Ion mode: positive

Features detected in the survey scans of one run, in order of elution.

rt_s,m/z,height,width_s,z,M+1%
328,465.228,5.9e1,3,-,-
328,112.017,2.0e1,7,-,-
328,171.996,1.8e1,6,-,-
329,130.966,5.4e1,6,-,-
331,744.208,3.2e1,3,-,-
331,112.018,1.8e1,5,-,-
331,169.980,1.6e1,3,-,-
331,833.230,3.0e1,3,-,-
332,331.082,3.5e1,3,-,-
332,339.081,1.7e1,3,-,-
332,145.932,1.3e1,9,-,-
333,711.192,3.5e1,3,-,-
333,141.960,3.4e1,11,1,18
333,755.256,2.0e1,3,-,-
333,736.202,1.1e1,3,-,-
334,211.138,3.4e1,3,-,-
334,671.200,2.2e1,5,-,-
334,463.204,1.8e1,7,-,-
334,680.196,1.2e1,5,-,-
334,429.170,3.5e1,3,-,-
335,557.156,2.1e1,4,-,-
335,139.986,1.8e1,3,-,-
335,158.001,1.7e1,6,-,-
336,111.983,2.2e1,2,-,-
337,186.959,3.8e1,18,-,-
337,100.507,1.2e1,20,-,-
339,719.223,5.9e1,5,-,-
339,171.991,1.7e1,5,-,-
339,112.956,1.4e1,4,-,-
341,128.951,5.3e1,10,-,-
342,186.956,4.7e1,6,-,-
342,158.001,1.7e1,5,-,-
343,285.174,2.7e1,5,-,-
343,111.986,2.1e1,8,-,-
343,568.175,1.5e1,5,-,-
343,691.218,4.2e1,3,-,-
343,741.190,1.9e1,5,-,-
343,154.989,1.5e1,6,-,-
344,711.184,4.4e1,2,1,30
344,739.193,2.8e1,3,-,-
345,115.965,1.4e1,8,-,-
346,158.006,1.4e1,5,-,-
346,771.212,5.0e1,5,-,-
347,110.020,1.9e1,5,-,-
347,493.137,1.6e1,4,-,-
347,159.969,1.4e1,9,-,-
348,331.081,4.0e1,4,-,-
348,156.971,1.5e1,18,-,-
349,128.953,5.7e1,39,-,-
349,330.078,2.6e1,4,-,-
350,141.959,3.5e1,4,-,-
351,154.993,1.7e1,9,-,-
351,897.115,1.3e1,3,-,-
351,169.977,1.2e1,7,-,-
351,754.258,1.1e1,3,-,-
352,112.961,1.1e1,6,-,-
353,115.963,1.6e1,4,-,-
353,145.932,1.1e1,5,-,-
354,186.958,3.4e1,5,-,-
354,354.190,1.9e1,4,-,-
355,111.983,2.2e1,11,-,-
355,1048.302,1.3e1,6,-,-
356,237.959,3.2e1,3,-,-
356,340.215,5.2e1,4,-,-
357,1704.767,4.7e1,5,-,-
357,358.134,2.5e1,4,-,-
358,1705.803,2.7e1,6,-,-
358,171.994,1.7e1,6,-,-
359,141.962,4.8e1,17,-,-
359,112.017,2.6e1,18,-,-
360,1464.550,3.7e1,3,-,-
360,100.506,1.1e1,5,-,-
361,115.963,1.4e1,3,-,-
363,112.957,1.1e1,8,-,-
364,169.981,1.6e1,11,-,-
364,631.178,1.3e1,3,-,-
365,141.960,4.5e1,20,-,-
365,110.018,1.8e1,13,-,-
366,186.957,4.3e1,7,-,-
366,112.017,2.5e1,17,-,-
366,659.194,2.4e1,5,-,-
366,100.508,1.5e1,3,-,-
366,169.976,1.4e1,7,-,-
366,139.991,1.1e1,3,-,-
369,690.200,2.8e1,6,-,-
370,115.966,2.3e1,15,-,-
372,186.962,3.9e1,6,-,-
373,186.958,4.6e1,4,-,-
374,159.968,1.5e1,4,-,-
375,557.170,2.6e1,4,-,-
376,110.020,1.7e1,6,-,-
377,145.931,1.4e1,7,-,-
377,241.895,1.3e1,3,-,-
377,100.510,1.3e1,7,-,-
379,139.992,1.1e1,5,-,-
380,115.967,1.4e1,3,-,-
381,430.129,4.5e1,3,-,-
381,399.197,2.7e1,6,-,-
381,179.146,2.6e1,4,-,-
381,161.130,1.2e1,4,-,-
382,110.017,1.5e1,6,-,-
382,669.181,1.9e1,5,-,-
383,100.507,1.2e1,11,-,-
383,112.960,1.3e1,4,-,-
384,447.221,1.5e1,5,-,-
384,112.016,2.7e1,14,-,-
384,154.992,2.1e1,11,-,-
385,764.245,2.1e1,4,-,-
385,1461.406,1.3e1,4,-,-
385,169.981,1.6e1,15,-,-
386,547.295,2.2e1,5,-,-
386,873.176,4.3e1,6,1,62
386,556.159,2.5e1,5,-,-
386,547.284,2.2e1,5,-,-
387,177.055,2.2e1,5,-,-
387,110.019,1.9e1,24,-,-
388,141.964,4.1e1,4,-,-
389,111.985,2.9e1,20,-,-
390,419.100,2.0e1,4,-,-
392,141.959,4.6e1,18,-,-
392,158.005,1.4e1,12,-,-
392,241.893,1.2e1,4,-,-
393,111.983,2.2e1,3,-,-
393,169.976,2.0e1,8,-,-
393,112.957,1.4e1,4,-,-
393,171.997,1.4e1,6,-,-
394,112.963,2.0e1,5,-,-
394,145.931,1.6e1,2,-,-
396,156.968,1.4e1,8,-,-
396,171.998,1.3e1,9,-,-
400,549.315,1.6e1,4,-,-
401,169.981,1.7e1,5,-,-
401,100.508,1.6e1,9,-,-
401,114.969,1.4e1,8,-,-
402,141.962,4.6e1,7,-,-
402,236.943,1.2e1,4,-,-
402,112.955,1.2e1,5,-,-
403,139.990,1.8e1,11,-,-
403,241.891,1.3e1,7,-,-
405,159.968,1.9e1,4,-,-
406,156.970,1.6e1,3,-,-
407,115.967,2.7e1,8,-,-
407,115.964,2.0e1,11,-,-
408,114.970,1.3e1,10,-,-
408,186.954,4.1e1,4,-,-
408,154.997,1.6e1,4,-,-
409,169.979,1.3e1,2,-,-
411,139.992,1.7e1,6,-,-
412,154.990,1.7e1,4,-,-
413,111.986,2.0e1,8,-,-
413,159.968,1.4e1,5,-,-
413,171.998,1.1e1,12,-,-
414,182.987,1.2e1,4,-,-
415,112.015,3.1e1,22,-,-
417,145.928,1.8e1,7,-,-
418,186.958,4.6e1,41,-,-
420,111.983,2.7e1,4,-,-
422,139.989,2.1e1,5,-,-
422,115.965,1.7e1,8,-,-
422,158.002,1.7e1,7,-,-
422,599.299,2.8e1,5,-,-
422,154.994,1.7e1,8,-,-
422,143.963,1.2e1,8,-,-
423,599.311,2.6e1,5,-,-
423,159.966,1.6e1,8,-,-
423,169.977,1.9e1,5,-,-
423,241.891,1.1e1,3,-,-
424,497.142,2.4e1,6,-,-
424,112.960,1.5e1,9,-,-
424,303.883,1.2e1,11,-,-
425,498.164,1.0e1,3,-,-
425,110.017,2.3e1,15,-,-
427,158.006,1.3e1,4,-,-
428,333.096,2.8e1,5,-,-
428,169.980,1.6e1,7,-,-
428,294.213,3.1e1,3,-,-
428,365.142,2.8e1,3,-,-
428,241.887,1.4e1,5,-,-
428,159.122,1.2e1,4,-,-
430,549.134,3.0e1,6,-,-
430,154.989,1.6e1,6,-,-
430,135.118,1.2e1,5,-,-
431,141.958,3.2e1,5,-,-
431,307.088,2.8e1,6,-,-
431,149.135,2.6e1,5,-,-
431,177.127,1.7e1,7,-,-
432,385.149,4.1e1,4,-,-
432,267.068,2.1e1,7,-,-
432,171.996,1.2e1,4,-,-
432,133.101,1.0e1,8,-,-
432,383.153,5.9e1,7,-,-
432,266.064,5.6e1,7,-,-
432,374.290,4.7e1,6,-,-
432,713.373,3.3e1,4,-,-
432,360.272,2.9e1,6,-,-
432,679.435,2.4e1,4,-,-
432,159.118,2.1e1,3,-,-
432,680.458,1.3e1,3,-,-
432,167.144,1.1e1,3,-,-
433,235.177,1.9e1,5,-,-
433,112.955,1.2e1,3,-,-
434,158.005,1.4e1,7,-,-
435,557.158,2.2e1,3,-,-
436,497.142,2.4e1,6,-,-
436,112.958,1.4e1,7,-,-
436,145.932,1.2e1,6,-,-
437,114.972,1.1e1,6,-,-
438,139.992,1.7e1,10,-,-
438,111.985,2.9e1,20,-,-
439,111.521,1.3e1,18,-,-
439,159.966,1.3e1,4,-,-
440,241.886,1.4e1,6,-,-
440,141.961,4.5e1,51,-,-
441,258.891,1.4e1,3,-,-
441,184.982,1.3e1,6,-,-
443,158.001,1.2e1,4,-,-
445,145.933,1.9e1,3,-,-
446,110.018,2.8e1,12,-,-
446,111.985,2.2e1,4,-,-
446,543.266,1.5e1,5,-,-
448,559.261,1.2e1,2,-,-
448,156.982,1.5e1,4,-,-
448,112.959,1.3e1,10,-,-
449,241.887,1.2e1,5,-,-
450,186.959,4.8e1,59,-,-
450,258.893,1.1e1,5,-,-
451,145.933,1.6e1,7,-,-
451,112.016,3.7e1,23,-,-
451,115.966,2.0e1,15,-,-
452,139.988,1.7e1,13,-,-
453,111.980,3.1e1,6,-,-
454,366.153,2.4e1,3,-,-
454,277.216,6.0e1,4,-,-
454,184.987,1.4e1,4,-,-
455,266.057,3.4e1,6,-,-
455,165.130,2.0e1,6,-,-
455,169.980,2.0e1,6,-,-
456,147.118,1.7e1,5,-,-
456,141.963,4.8e1,11,-,-
457,111.985,2.3e1,19,-,-
457,177.128,1.8e1,7,-,-
458,149.133,4.3e1,5,-,-
458,182.977,1.5e1,5,-,-
458,177.123,1.5e1,6,-,-
458,241.887,1.3e1,4,-,-
458,112.956,1.2e1,5,-,-
459,266.062,4.3e1,2,-,-
459,115.963,2.0e1,6,-,-
459,135.114,1.2e1,4,-,-
459,354.240,4.1e1,5,-,-
459,715.402,3.9e1,4,1,28
459,159.117,1.9e1,8,-,-
459,171.994,1.7e1,19,-,-
459,308.096,1.5e1,5,-,-
461,139.993,1.3e1,7,-,-
462,112.961,1.2e1,3,-,-
465,143.962,1.1e1,3,-,-
465,197.153,1.1e1,5,-,-
465,161.132,2.7e1,3,-,-
465,179.144,2.7e1,9,-,-
465,115.966,1.9e1,6,-,-
465,158.002,1.4e1,6,-,-
466,110.020,2.4e1,5,-,-
467,159.966,1.4e1,4,-,-
468,552.331,1.2e1,5,-,-
468,114.971,1.1e1,7,-,-
469,128.954,5.0e1,7,-,-
469,169.977,1.8e1,11,-,-
469,117.957,1.0e1,3,-,-
469,141.961,4.3e1,12,-,-
470,139.024,1.1e1,6,-,-
472,639.244,1.8e1,2,-,-
472,241.882,1.3e1,5,-,-
473,607.301,2.2e1,4,-,-
473,115.965,1.8e1,9,-,-
473,257.227,1.4e1,5,-,-
475,182.987,1.0e1,4,-,-
476,112.955,1.2e1,4,-,-
476,154.994,1.6e1,12,-,-
478,110.018,2.5e1,27,-,-
478,602.359,1.9e1,4,-,-
478,608.312,1.6e1,4,-,-
478,680.276,1.2e1,5,-,-
479,550.305,5.0e1,11,-,-
480,158.008,1.4e1,5,-,-
480,112.958,1.4e1,2,-,-
480,531.295,3.3e1,6,-,-
480,169.976,1.7e1,4,-,-
481,638.239,5.1e1,8,-,-
481,568.326,1.9e1,5,-,-
481,171.988,1.7e1,4,-,-
481,114.969,1.0e1,5,-,-
481,154.993,2.0e1,7,-,-
482,115.967,1.8e1,9,-,-
485,143.963,1.3e1,6,-,-
485,153.984,1.0e1,6,-,-
485,111.521,1.1e1,8,-,-
487,111.984,2.6e1,17,-,-
488,112.016,4.3e1,42,-,-
488,114.971,1.1e1,9,-,-
490,115.968,2.0e1,6,-,-
491,112.961,1.8e1,4,-,-
493,159.969,1.7e1,3,-,-
493,128.953,5.3e1,52,-,-
494,139.990,1.8e1,11,-,-
495,111.520,1.4e1,4,-,-
495,145.935,1.1e1,3,-,-
495,236.942,1.1e1,5,-,-
498,303.890,1.2e1,5,-,-
498,111.983,2.1e1,5,-,-
499,158.005,1.4e1,7,-,-
499,228.199,1.2e1,7,-,-
500,115.965,2.1e1,12,-,-
500,258.889,1.3e1,4,-,-
501,169.978,2.0e1,6,-,-
502,145.930,1.4e1,5,-,-
502,182.983,1.7e1,4,-,-
502,171.995,1.6e1,7,-,-
503,241.888,1.8e1,7,-,-
503,111.987,2.4e1,11,-,-
503,241.883,1.3e1,5,-,-
504,154.992,1.7e1,7,-,-
504,114.973,1.1e1,6,-,-
505,324.223,1.8e1,5,-,-
506,184.988,1.4e1,4,-,-
506,159.963,1.3e1,4,-,-
506,112.516,1.2e1,3,-,-
508,143.962,1.8e1,8,-,-
508,503.231,1.2e1,7,-,-
509,112.956,1.4e1,7,-,-
511,186.958,4.4e1,7,-,-
512,115.968,2.0e1,9,-,-
512,141.961,5.2e1,45,-,-
513,324.214,1.8e1,8,-,-
513,145.930,1.7e1,8,-,-
514,139.988,2.2e1,14,-,-
517,265.102,1.4e1,8,-,-
518,111.981,3.1e1,5,-,-
518,258.891,1.2e1,5,-,-
518,186.956,3.9e1,6,-,-
520,145.938,1.2e1,4,-,-
520,101.071,1.1e1,6,-,-
521,241.885,1.7e1,5,-,-
522,112.016,4.6e1,36,-,-
523,169.977,1.6e1,8,-,-
524,111.517,1.3e1,11,-,-
524,110.521,1.1e1,3,-,-
524,186.961,4.0e1,14,-,-
526,186.957,4.4e1,5,-,-
526,141.963,4.2e1,5,-,-
527,112.964,1.3e1,9,-,-
528,536.341,1.1e1,5,-,-
528,113.015,1.1e1,14,-,-
529,143.961,1.6e1,13,-,-
529,182.971,1.6e1,3,-,-
529,141.960,5.9e1,40,-,-
530,518.334,1.2e1,4,-,-
530,139.991,1.9e1,9,-,-
530,154.994,1.9e1,11,-,-
532,171.996,1.2e1,14,-,-
533,111.986,3.3e1,8,-,-
534,112.957,1.3e1,4,-,-
535,142.956,1.1e1,3,-,-
535,111.520,1.4e1,14,-,-
536,169.978,1.5e1,9,-,-
536,143.960,1.5e1,4,-,-
536,184.988,1.4e1,9,-,-
537,112.518,1.3e1,6,-,-
538,117.962,1.1e1,7,-,-
539,186.961,3.8e1,4,-,-
539,159.970,1.6e1,4,-,-
540,115.966,2.1e1,19,-,-
540,236.942,1.2e1,5,-,-
540,111.982,1.7e1,3,-,-
541,474.254,2.6e1,6,-,-
541,111.519,1.3e1,9,-,-
542,121.064,3.5e1,4,-,-
542,425.141,1.7e1,5,-,-
543,281.101,1.5e1,4,-,-
543,159.965,1.3e1,4,-,-
544,186.957,4.4e1,5,-,-
544,404.215,2.3e1,5,-,-
544,411.156,1.0e1,4,-,-
545,111.988,2.0e1,4,-,-
545,169.981,1.9e1,8,-,-
546,425.134,1.3e1,6,-,-
547,184.984,1.3e1,4,-,-
548,159.969,1.2e1,3,-,-
548,101.069,1.1e1,12,-,-
549,158.004,2.0e1,6,-,-
550,466.219,3.0e1,6,-,-
550,121.066,4.8e1,9,-,-
550,796.334,1.6e1,4,-,-
550,112.518,1.1e1,17,-,-
551,486.096,2.5e1,7,-,-
551,790.381,2.5e1,4,-,-
551,369.175,1.7e1,5,-,-
552,488.265,1.8e1,5,-,-
552,267.121,3.9e1,7,-,-
552,467.233,1.2e1,5,-,-
